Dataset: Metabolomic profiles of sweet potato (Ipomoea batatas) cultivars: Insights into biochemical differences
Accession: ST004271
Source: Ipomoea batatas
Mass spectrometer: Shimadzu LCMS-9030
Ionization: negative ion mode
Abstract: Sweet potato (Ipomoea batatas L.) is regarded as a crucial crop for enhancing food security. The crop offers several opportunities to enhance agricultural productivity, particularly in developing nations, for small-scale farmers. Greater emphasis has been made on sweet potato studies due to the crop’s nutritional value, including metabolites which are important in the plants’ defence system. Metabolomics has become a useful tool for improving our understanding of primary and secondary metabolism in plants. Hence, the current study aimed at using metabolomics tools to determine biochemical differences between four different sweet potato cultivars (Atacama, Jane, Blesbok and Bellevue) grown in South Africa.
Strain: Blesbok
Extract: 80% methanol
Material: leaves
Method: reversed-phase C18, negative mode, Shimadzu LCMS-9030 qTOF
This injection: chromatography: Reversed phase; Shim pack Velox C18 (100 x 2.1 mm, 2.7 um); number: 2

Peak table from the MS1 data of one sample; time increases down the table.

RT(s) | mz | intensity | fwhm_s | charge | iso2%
267 | 758.2771 | 1.1e3 | 6 | - | -
267 | 416.1599 | 2.3e3 | 6 | - | -
267 | 515.2482 | 1.7e3 | 5 | - | -
267 | 293.1065 | 2.4e3 | 5 | - | -
267 | 401.0884 | 1.4e3 | 5 | - | -
267 | 469.1182 | 1.4e3 | 5 | - | -
267 | 649.2837 | 1.2e3 | 3 | - | -
267 | 643.2780 | 2.2e3 | 5 | - | -
267 | 589.3241 | 2.1e3 | 19 | 1 | -
267 | 789.2998 | 1.6e3 | 8 | - | -
267 | 633.2148 | 1.1e3 | 8 | - | -
267 | 673.2523 | 1.0e3 | 9 | - | -
267 | 458.1264 | 9.4e2 | 4 | - | -
268 | 537.1998 | 2.1e3 | 6 | 1 | -
268 | 467.2205 | 1.1e3 | 6 | - | -
268 | 370.1690 | 9.2e2 | 4 | - | -
268 | 749.3496 | 9.0e2 | 3 | - | -
268 | 707.2685 | 9.0e2 | 4 | - | -
268 | 479.1964 | 3.1e3 | 16 | - | -
268 | 558.1745 | 1.7e3 | 6 | - | -
268 | 521.2322 | 9.2e2 | 4 | - | -
268 | 523.2784 | 8.9e2 | 4 | - | -
268 | 493.2112 | 3.0e3 | 3 | 1 | -
268 | 441.2502 | 1.2e3 | 6 | - | -
268 | 425.1288 | 1.1e3 | 6 | - | -
268 | 871.4562 | 1.0e3 | 6 | - | -
268 | 433.2083 | 3.1e3 | 6 | - | -
268 | 383.1385 | 2.0e3 | 5 | - | -
268 | 553.2275 | 1.6e3 | 11 | - | -
268 | 515.2644 | 1.6e3 | 2 | - | -
268 | 560.2813 | 1.1e3 | 2 | - | -
269 | 437.1536 | 2.8e3 | 7 | - | -
269 | 686.2923 | 1.8e3 | 5 | - | -
269 | 583.2187 | 1.4e3 | 7 | - | -
269 | 875.3991 | 1.3e3 | 5 | - | -
269 | 537.1580 | 1.1e3 | 8 | - | -
269 | 581.2254 | 2.1e3 | 7 | - | -
269 | 497.1807 | 1.5e3 | 7 | - | -
269 | 644.2814 | 8.5e2 | 6 | - | -
269 | 804.3762 | 2.5e3 | 5 | - | -
269 | 523.2401 | 9.8e2 | 5 | - | -
269 | 672.2757 | 8.4e2 | 4 | - | -
269 | 888.4294 | 1.6e3 | 6 | - | -
269 | 826.3575 | 1.3e3 | 6 | 1 | -
269 | 483.1629 | 1.1e3 | 5 | - | -
269 | 627.2582 | 9.2e2 | 7 | - | -
269 | 357.0619 | 1.7e3 | 5 | - | -
269 | 493.2305 | 1.3e3 | 2 | - | -
269 | 401.1824 | 1.2e3 | 12 | - | -
269 | 225.1493 | 1.0e3 | 6 | - | -
269 | 495.2287 | 9.6e2 | 2 | - | -
269 | 615.2469 | 8.7e2 | 3 | - | -
269 | 749.3385 | 8.5e2 | 1 | - | -
270 | 714.3650 | 2.4e3 | 6 | - | -
270 | 803.3165 | 2.1e3 | 5 | 1 | -
270 | 487.3884 | 1.6e3 | 4 | - | -
270 | 464.1779 | 1.3e3 | 6 | - | -
270 | 805.3783 | 9.9e2 | 5 | - | -
270 | 477.2284 | 8.9e2 | 2 | - | -
270 | 499.1592 | 2.8e3 | 7 | 1 | -
270 | 357.1922 | 2.3e3 | 6 | - | -
270 | 671.2728 | 2.0e3 | 5 | - | -
270 | 909.4113 | 1.4e3 | 7 | - | -
270 | 453.2220 | 8.3e2 | 3 | - | -
270 | 825.3551 | 2.9e3 | 6 | - | -
270 | 425.1800 | 2.7e3 | 8 | 1 | -
270 | 524.2199 | 8.9e2 | 2 | - | -
270 | 537.2345 | 2.3e3 | 6 | - | -
270 | 605.2329 | 8.3e2 | 3 | - | -
271 | 459.1410 | 1.1e3 | 7 | - | -
271 | 405.2038 | 2.5e3 | 8 | - | -
271 | 665.3187 | 1.3e3 | 4 | - | -
271 | 509.2387 | 1.1e3 | 5 | - | -
271 | 443.2293 | 2.5e3 | 10 | 1 | -
271 | 363.1937 | 1.4e3 | 7 | - | -
271 | 506.1585 | 9.9e2 | 5 | - | -
271 | 470.1738 | 8.9e2 | 10 | - | -
271 | 449.2763 | 1.9e3 | 4 | 1 | -
271 | 593.2260 | 1.1e3 | 9 | - | -
271 | 931.4423 | 9.2e2 | 6 | - | -
271 | 385.0935 | 2.0e3 | 5 | - | -
271 | 749.3453 | 1.1e3 | 4 | - | -
271 | 179.0347 | 8.7e2 | 19 | - | -
271 | 825.2996 | 8.6e2 | 7 | - | -
271 | 449.2383 | 8.5e2 | 5 | - | -
272 | 486.2433 | 1.7e3 | 6 | - | -
272 | 448.2347 | 3.0e3 | 4 | - | -
272 | 403.3140 | 2.2e3 | 1 | - | -
272 | 491.2867 | 1.4e3 | 6 | - | -
272 | 631.3343 | 1.1e3 | 9 | - | -
272 | 546.2328 | 9.6e2 | 6 | - | -
272 | 659.2379 | 8.4e2 | 9 | - | -
272 | 209.0947 | 1.6e3 | 6 | - | -
272 | 600.2959 | 1.5e3 | 6 | - | -
272 | 317.1047 | 1.3e3 | 6 | - | -
273 | 395.2056 | 1.9e3 | 7 | - | -
273 | 565.2596 | 1.7e3 | 5 | 1 | -
273 | 521.2336 | 1.3e3 | 6 | - | -
273 | 515.2614 | 2.2e3 | 1 | - | -
273 | 453.2255 | 8.3e2 | 2 | - | -
273 | 193.0870 | 1.5e3 | 3 | - | -
273 | 297.1202 | 1.1e3 | 6 | - | -
273 | 757.3880 | 2.4e3 | 5 | 1 | -
273 | 436.1751 | 9.8e2 | 5 | - | -
274 | 591.3036 | 9.0e2 | 6 | - | -
275 | 481.2122 | 1.8e3 | 5 | - | -
275 | 241.0491 | 1.2e3 | 5 | - | -
275 | 701.2820 | 1.1e3 | 10 | 1 | -
275 | 671.4032 | 8.6e2 | 5 | - | -
275 | 315.1276 | 1.2e3 | 4 | - | -
275 | 549.1987 | 1.2e3 | 6 | - | -
275 | 657.2562 | 1.1e3 | 4 | - | -
276 | 517.2089 | 1.1e3 | 14 | - | -
276 | 599.2843 | 1.4e3 | 5 | - | -
276 | 416.2072 | 3.2e3 | 4 | 1 | -
276 | 561.1991 | 2.1e3 | 8 | 1 | -
276 | 491.1930 | 1.9e3 | 4 | 1 | -
276 | 707.3482 | 1.3e3 | 11 | - | -
276 | 673.2922 | 9.6e2 | 4 | - | -
276 | 562.2748 | 2.1e3 | 6 | 1 | -
276 | 745.2520 | 1.0e3 | 3 | - | -
276 | 697.2517 | 9.9e2 | 12 | - | -
276 | 481.2343 | 1.1e3 | 4 | - | -
277 | 515.2352 | 8.9e2 | 2 | - | -
277 | 598.2813 | 2.7e3 | 5 | - | -
277 | 753.3565 | 1.8e3 | 9 | 1 | -
277 | 533.2041 | 1.7e3 | 6 | - | -
277 | 537.2837 | 1.2e3 | 2 | - | -
277 | 669.3870 | 9.7e2 | 5 | - | -
277 | 242.1765 | 9.0e2 | 3 | - | -
277 | 604.2858 | 2.9e3 | 9 | - | -
277 | 475.1987 | 1.2e3 | 4 | - | -
278 | 669.2554 | 1.7e3 | 6 | 1 | -
278 | 593.2501 | 8.9e2 | 1 | - | -
278 | 515.2510 | 1.2e3 | 1 | - | -
278 | 319.1221 | 9.6e2 | 8 | - | -
278 | 597.2444 | 9.2e2 | 5 | - | -
278 | 605.2904 | 1.5e3 | 7 | - | -
278 | 678.2450 | 1.3e3 | 3 | - | -
278 | 751.3413 | 1.2e3 | 10 | - | -
278 | 195.1387 | 1.1e3 | 6 | - | -
278 | 743.3268 | 1.0e3 | 8 | - | -
278 | 719.2597 | 1.1e3 | 6 | - | -
278 | 721.2656 | 8.9e2 | 2 | - | -
278 | 577.2748 | 1.6e3 | 2 | - | -
278 | 349.1248 | 1.1e3 | 4 | - | -
278 | 705.2420 | 9.9e2 | 5 | - | -
278 | 431.2284 | 9.3e2 | 5 | - | -
278 | 890.4291 | 8.5e2 | 4 | - | -
279 | 677.2484 | 2.2e3 | 4 | - | -
279 | 428.1755 | 1.7e3 | 6 | - | -
279 | 888.4166 | 1.2e3 | 3 | - | -
279 | 493.2313 | 2.2e3 | 12 | - | -
279 | 637.2418 | 1.6e3 | 5 | - | -
279 | 720.2645 | 1.4e3 | 4 | - | -
279 | 539.2769 | 1.2e3 | 7 | - | -
279 | 183.1388 | 1.0e3 | 6 | - | -
279 | 643.2793 | 9.1e2 | 8 | - | -
279 | 657.2183 | 1.1e3 | 5 | - | -
279 | 770.2596 | 1.0e3 | 4 | - | -
279 | 693.3503 | 8.3e2 | 7 | - | -
280 | 519.1196 | 2.6e3 | 1 | - | -
280 | 483.2014 | 1.1e3 | 4 | - | -
280 | 659.2734 | 9.1e2 | 10 | - | -
280 | 515.2420 | 9.8e2 | 2 | - | -
280 | 564.3496 | 2.3e3 | 1 | - | -
280 | 576.2722 | 1.4e3 | 6 | - | -
280 | 659.2309 | 1.2e3 | 5 | - | -
280 | 565.3649 | 8.5e2 | 1 | - | -
281 | 550.2387 | 1.7e3 | 6 | - | -
281 | 875.4145 | 9.8e2 | 7 | - | -
281 | 601.2669 | 2.5e3 | 11 | - | -
281 | 519.1432 | 1.7e3 | 2 | - | -
281 | 563.8762 | 1.0e3 | 2 | - | -
281 | 564.8295 | 1.1e3 | 6 | - | -
281 | 711.3474 | 1.0e3 | 7 | - | -
281 | 563.9542 | 1.0e3 | 2 | - | -
282 | 579.2794 | 1.3e3 | 3 | - | -
282 | 599.2528 | 1.2e3 | 6 | - | -
282 | 563.7504 | 1.1e3 | 3 | - | -
282 | 563.4500 | 8.4e2 | 2 | - | -
282 | 919.4407 | 1.7e3 | 5 | - | -
282 | 631.2016 | 1.0e3 | 12 | - | -
282 | 654.1885 | 9.1e2 | 6 | - | -
282 | 564.3650 | 3.2e3 | 4 | - | -
282 | 661.1907 | 3.0e3 | 8 | - | -
282 | 564.8847 | 1.0e3 | 3 | - | -
282 | 520.0620 | 9.6e2 | 2 | - | -
282 | 515.2718 | 1.1e3 | 1 | - | -
282 | 560.2600 | 1.0e3 | 4 | - | -
283 | 586.2007 | 3.1e3 | 8 | - | -
283 | 564.0010 | 1.1e3 | 2 | 3 | -
283 | 602.2696 | 9.5e2 | 7 | - | -
283 | 653.1846 | 2.2e3 | 9 | - | -
283 | 522.2420 | 1.9e3 | 11 | - | -
283 | 520.3592 | 1.4e3 | 2 | - | -
283 | 662.1936 | 1.3e3 | 7 | - | -
283 | 645.1978 | 1.1e3 | 8 | - | -
283 | 564.1120 | 1.1e3 | 2 | - | -
283 | 663.1399 | 1.0e3 | 7 | - | -
283 | 564.9763 | 8.8e2 | 5 | - | -
283 | 563.4686 | 1.7e3 | 3 | - | -
283 | 520.1160 | 1.4e3 | 4 | - | -
283 | 564.7472 | 1.2e3 | 5 | 3 | -
283 | 564.4294 | 1.1e3 | 3 | - | -
283 | 659.2209 | 8.5e2 | 3 | - | -
284 | 329.2337 | 1.9e3 | 9 | 1 | -
284 | 758.3918 | 1.8e3 | 6 | - | -
284 | 541.2069 | 1.7e3 | 9 | 1 | -
284 | 563.4813 | 1.5e3 | 2 | - | -
284 | 564.5427 | 1.1e3 | 2 | - | -
284 | 566.2232 | 2.4e3 | 7 | 1 | -
284 | 579.1828 | 1.1e3 | 7 | - | -
284 | 322.2024 | 1.3e3 | 5 | - | -
284 | 563.9255 | 1.0e3 | 3 | - | -
285 | 520.3925 | 1.5e3 | 2 | - | -
285 | 563.5204 | 1.3e3 | 2 | - | -
285 | 543.3191 | 1.2e3 | 11 | - | -
285 | 477.3265 | 1.0e3 | 1 | - | -
285 | 749.2153 | 1.2e3 | 5 | - | -
285 | 741.3564 | 1.2e3 | 7 | - | -
285 | 729.2687 | 1.2e3 | 5 | - | -
285 | 481.2064 | 8.8e2 | 5 | - | -
285 | 522.2346 | 1.5e3 | 2 | - | -
285 | 642.2676 | 1.0e3 | 6 | - | -
285 | 251.0957 | 9.8e2 | 6 | - | -
285 | 684.2767 | 2.0e3 | 5 | - | -
285 | 589.3236 | 1.4e3 | 5 | - | -
285 | 731.3279 | 1.1e3 | 7 | - | -
285 | 819.3673 | 8.5e2 | 6 | - | -
286 | 480.2120 | 1.3e3 | 5 | - | -
286 | 705.2545 | 1.0e3 | 4 | - | -
286 | 564.0797 | 8.3e2 | 2 | - | -
286 | 519.3441 | 1.6e3 | 2 | - | -
286 | 519.1019 | 2.3e3 | 1 | - | -
286 | 641.2629 | 2.0e3 | 7 | - | -
286 | 519.3265 | 1.6e3 | 4 | - | -
287 | 889.4313 | 2.0e3 | 5 | 1 | -
287 | 564.3712 | 9.6e2 | 3 | - | -
287 | 545.2979 | 1.3e3 | 10 | - | -
287 | 749.2452 | 1.2e3 | 3 | - | -
287 | 495.2501 | 1.4e3 | 5 | - | -
287 | 564.3554 | 1.1e3 | 1 | - | -
287 | 590.2903 | 9.9e2 | 11 | - | -
287 | 591.3029 | 3.3e3 | 10 | 1 | -
287 | 519.1394 | 1.4e3 | 1 | - | -
287 | 643.2762 | 9.8e2 | 7 | - | -
287 | 223.1339 | 8.4e2 | 5 | - | -
288 | 583.2733 | 1.9e3 | 3 | - | -
288 | 563.3475 | 1.6e3 | 1 | - | -
288 | 751.3475 | 8.9e2 | 3 | - | -
288 | 589.2879 | 2.4e3 | 11 | - | -
288 | 545.2030 | 1.5e3 | 8 | - | -
288 | 785.3839 | 1.4e3 | 6 | - | -
288 | 547.2499 | 1.2e3 | 4 | - | -
288 | 571.4005 | 1.0e3 | 6 | - | -
288 | 495.2253 | 1.0e3 | 7 | - | -
288 | 629.2267 | 9.5e2 | 6 | - | -
288 | 539.2146 | 1.5e3 | 6 | - | -
288 | 519.1153 | 1.2e3 | 1 | - | -
288 | 623.2326 | 8.3e2 | 5 | - | -
288 | 580.2637 | 8.3e2 | 10 | - | -
289 | 597.2488 | 1.0e3 | 10 | - | -
289 | 516.2227 | 3.2e3 | 6 | 2 | -
289 | 453.2139 | 8.8e2 | 6 | - | -
289 | 619.2630 | 1.7e3 | 6 | 2 | -
289 | 540.2126 | 1.0e3 | 9 | - | -
289 | 583.2920 | 2.6e3 | 5 | - | -
289 | 555.2435 | 1.4e3 | 6 | - | -
289 | 873.4260 | 1.2e3 | 5 | - | -
289 | 448.2643 | 1.0e3 | 4 | - | -
290 | 775.3552 | 1.5e3 | 5 | - | -
290 | 429.2499 | 1.1e3 | 5 | - | -
290 | 609.2584 | 1.2e3 | 8 | - | -
291 | 285.2075 | 2.0e3 | 5 | 1 | -
291 | 559.2507 | 2.2e3 | 2 | - | -
291 | 538.7374 | 1.4e3 | 6 | - | -
291 | 589.3242 | 1.2e3 | 4 | - | -
292 | 559.2465 | 2.3e3 | 5 | - | -
292 | 598.2816 | 1.6e3 | 5 | 1 | -
292 | 513.1908 | 1.3e3 | 7 | - | -
292 | 515.2850 | 1.2e3 | 10 | - | -
292 | 539.2696 | 1.2e3 | 4 | - | -
292 | 507.2249 | 8.6e2 | 6 | - | -
292 | 551.2146 | 1.7e3 | 5 | 1 | -
292 | 560.2492 | 8.4e2 | 5 | - | -
292 | 915.4459 | 1.3e3 | 8 | - | -
292 | 917.4283 | 1.0e3 | 6 | - | -
293 | 294.1795 | 3.0e3 | 6 | 1 | -
293 | 239.1289 | 1.5e3 | 5 | - | -
293 | 538.2358 | 2.4e3 | 5 | - | -
293 | 221.1544 | 1.4e3 | 4 | - | -
293 | 755.2591 | 8.7e2 | 6 | - | -
294 | 604.2642 | 2.0e3 | 2 | - | -
294 | 515.2529 | 8.5e2 | 4 | - | -
294 | 579.2596 | 2.1e3 | 12 | - | -
294 | 236.1055 | 2.0e3 | 6 | - | -
294 | 711.2688 | 1.1e3 | 7 | - | -
294 | 361.1635 | 2.7e3 | 5 | 1 | -
294 | 223.1104 | 1.4e3 | 7 | - | -
294 | 321.1379 | 2.4e3 | 6 | - | -
295 | 604.7584 | 9.3e2 | 5 | - | -
295 | 465.2150 | 9.1e2 | 5 | - | -
295 | 309.1712 | 8.5e2 | 9 | - | -
295 | 443.1943 | 1.4e3 | 7 | 1 | -
296 | 663.2661 | 1.0e3 | 9 | 1 | -
297 | 604.2595 | 1.9e3 | 4 | - | -
298 | 602.2861 | 1.3e3 | 10 | - | -
298 | 553.2276 | 2.4e3 | 6 | - | -
298 | 194.0822 | 1.1e3 | 6 | - | -
298 | 889.4305 | 8.5e2 | 5 | - | -
298 | 509.2377 | 1.2e3 | 5 | - | -
299 | 583.2172 | 1.4e3 | 6 | - | -
300 | 621.2155 | 1.1e3 | 7 | - | -
300 | 417.1937 | 1.1e3 | 6 | - | -
300 | 727.3767 | 1.0e3 | 5 | - | -
300 | 651.2933 | 1.9e3 | 5 | - | -
300 | 673.2852 | 1.4e3 | 6 | - | -
301 | 448.2658 | 1.6e3 | 5 | - | -
301 | 841.4105 | 1.1e3 | 5 | - | -
302 | 671.2696 | 1.1e3 | 8 | - | -
302 | 341.2334 | 1.7e3 | 10 | - | -
303 | 435.2161 | 1.3e3 | 10 | - | -
303 | 738.3643 | 1.1e3 | 11 | - | -
303 | 519.2508 | 9.6e2 | 6 | - | -
303 | 466.1915 | 1.4e3 | 7 | - | -
303 | 727.2426 | 8.3e2 | 6 | - | -
303 | 429.2497 | 8.8e2 | 12 | - | -
304 | 691.3559 | 1.5e3 | 7 | - | -
304 | 191.0559 | 8.5e2 | 12 | - | -
304 | 595.3035 | 1.5e3 | 6 | 1 | -
304 | 737.3618 | 2.8e3 | 10 | - | -
304 | 727.3325 | 1.2e3 | 8 | - | -
305 | 307.1921 | 1.0e3 | 5 | - | -
307 | 585.2597 | 1.8e3 | 6 | 1 | -
308 | 841.4101 | 1.0e3 | 6 | - | -
308 | 551.2775 | 1.3e3 | 7 | - | -
309 | 523.2917 | 1.8e3 | 5 | 1 | -
309 | 459.2035 | 8.3e2 | 7 | - | -
310 | 859.4196 | 1.2e3 | 7 | - | -
310 | 449.1742 | 1.1e3 | 6 | - | -
312 | 477.2233 | 1.4e3 | 5 | - | -
312 | 251.1657 | 1.4e3 | 5 | - | -
313 | 765.3543 | 1.4e3 | 6 | - | -
313 | 403.1774 | 1.0e3 | 6 | - | -
313 | 653.4427 | 8.5e2 | 4 | - | -
314 | 593.1314 | 2.7e3 | 5 | 1 | -
314 | 522.2763 | 1.3e3 | 6 | - | -
315 | 695.3504 | 9.4e2 | 7 | - | -
315 | 903.4470 | 9.4e2 | 7 | - | -
316 | 549.1049 | 2.7e3 | 6 | - | -
317 | 741.3933 | 1.8e3 | 9 | 1 | -
317 | 305.1761 | 1.4e3 | 6 | - | -
317 | 565.2799 | 3.2e3 | 7 | - | -
317 | 649.2824 | 8.5e2 | 2 | - | -
317 | 567.2780 | 1.1e3 | 10 | - | -
318 | 566.2836 | 9.0e2 | 7 | - | -
318 | 576.3118 | 1.9e3 | 5 | - | -
318 | 529.3024 | 1.6e3 | 9 | 1 | -
318 | 653.4422 | 1.5e3 | 6 | 1 | -
318 | 913.4670 | 1.2e3 | 6 | - | -
318 | 550.1087 | 1.1e3 | 5 | - | -
319 | 603.2823 | 2.2e3 | 6 | 1 | -
319 | 490.1879 | 8.6e2 | 6 | - | -
320 | 112.9854 | 1.0e3 | 7 | - | -
320 | 469.2112 | 1.4e3 | 7 | - | -
320 | 749.4175 | 9.3e2 | 6 | - | -
320 | 573.3288 | 9.7e2 | 10 | - | -
321 | 593.2650 | 2.6e3 | 9 | - | -
321 | 573.3288 | 9.7e2 | 10 | - | -
322 | 577.2953 | 1.0e3 | 5 | - | -
322 | 873.4363 | 9.9e2 | 5 | - | -
322 | 561.2723 | 1.6e3 | 6 | - | -
323 | 431.1851 | 1.4e3 | 5 | - | -
323 | 594.2681 | 1.3e3 | 7 | - | -
323 | 253.1032 | 1.2e3 | 7 | - | -
324 | 354.2263 | 1.1e3 | 5 | - | -
324 | 287.2423 | 1.1e3 | 4 | - | -
325 | 563.2753 | 8.6e2 | 1 | - | -
325 | 377.1951 | 1.9e3 | 5 | - | -
326 | 469.2237 | 1.6e3 | 1 | - | -
326 | 307.1918 | 1.2e3 | 5 | - | -
327 | 310.2106 | 2.5e3 | 6 | - | -
327 | 913.4657 | 1.1e3 | 5 | - | -
327 | 339.1640 | 8.4e2 | 9 | - | -
328 | 470.2234 | 1.5e3 | 7 | - | -
328 | 313.2388 | 8.6e2 | 6 | - | -
328 | 479.2654 | 1.2e3 | 5 | - | -
328 | 451.2345 | 1.1e3 | 5 | - | -
329 | 469.2210 | 2.2e3 | 6 | - | -
330 | 471.2373 | 1.9e3 | 4 | - | -
330 | 360.2760 | 1.0e3 | 6 | - | -
330 | 549.1803 | 9.9e2 | 7 | - | -
331 | 451.2608 | 1.0e3 | 4 | - | -
331 | 387.2865 | 1.0e3 | 6 | - | -
332 | 469.2423 | 1.2e3 | 4 | - | -
333 | 325.2026 | 1.4e3 | 6 | - | -
333 | 537.2324 | 1.1e3 | 7 | - | -
335 | 569.1705 | 9.4e2 | 5 | - | -
335 | 473.2667 | 8.3e2 | 5 | - | -
